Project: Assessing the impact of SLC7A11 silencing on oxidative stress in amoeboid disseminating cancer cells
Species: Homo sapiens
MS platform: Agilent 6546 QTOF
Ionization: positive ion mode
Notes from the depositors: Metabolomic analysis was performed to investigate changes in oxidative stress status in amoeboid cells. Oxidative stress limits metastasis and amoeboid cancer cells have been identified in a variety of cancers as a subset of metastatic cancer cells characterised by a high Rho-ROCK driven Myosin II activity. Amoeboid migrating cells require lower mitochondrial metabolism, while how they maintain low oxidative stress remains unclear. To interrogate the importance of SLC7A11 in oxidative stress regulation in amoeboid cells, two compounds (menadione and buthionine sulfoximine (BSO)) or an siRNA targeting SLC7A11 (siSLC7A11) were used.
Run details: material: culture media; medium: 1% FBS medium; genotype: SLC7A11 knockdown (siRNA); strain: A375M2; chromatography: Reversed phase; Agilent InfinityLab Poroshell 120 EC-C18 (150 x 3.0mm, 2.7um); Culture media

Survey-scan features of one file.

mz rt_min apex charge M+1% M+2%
302.891 2.72 7.0e3 - - -
343.840 2.72 6.8e3 2 50 -
123.944 2.72 6.8e3 - - -
318.843 2.72 6.7e3 - - -
110.442 2.72 6.6e3 - - -
174.877 2.74 4.7e4 - - -
244.875 2.74 2.5e4 2 17 -
382.821 2.74 2.2e4 - - -
263.848 2.74 1.4e4 - - -
168.911 2.74 1.3e4 - - -
359.818 2.74 1.3e4 - - -
284.889 2.74 1.3e4 - - -
393.805 2.74 1.2e4 2 25 -
317.842 2.74 1.0e4 - - -
328.827 2.74 9.3e3 - - -
271.837 2.74 8.8e3 - - -
213.870 2.74 8.7e3 - - -
255.860 2.74 8.0e3 - - -
243.858 2.74 7.8e3 - - -
374.833 2.74 7.6e3 1 38 -
235.870 2.74 7.5e3 - - -
145.909 2.75 2.8e4 - - -
366.843 2.75 2.2e4 1 26 24
320.838 2.75 1.8e4 - - -
158.900 2.75 1.2e4 - - -
309.854 2.75 8.5e3 - - -
301.865 2.75 8.2e3 2 42 -
205.882 2.75 7.8e3 - - -
165.899 2.75 7.7e3 - - -
158.882 2.75 7.3e3 - - -
270.874 2.75 7.3e3 - - -
286.851 2.75 7.1e3 - - -
386.815 2.75 6.7e3 - - -
210.887 2.77 2.0e4 - - -
259.889 2.77 1.9e4 - - -
450.795 2.77 1.8e4 1 28 28
385.816 2.77 1.0e4 - - -
302.862 2.77 1.0e4 - - -
267.877 2.79 2.1e4 2 27 -
275.866 2.79 1.7e4 - - -
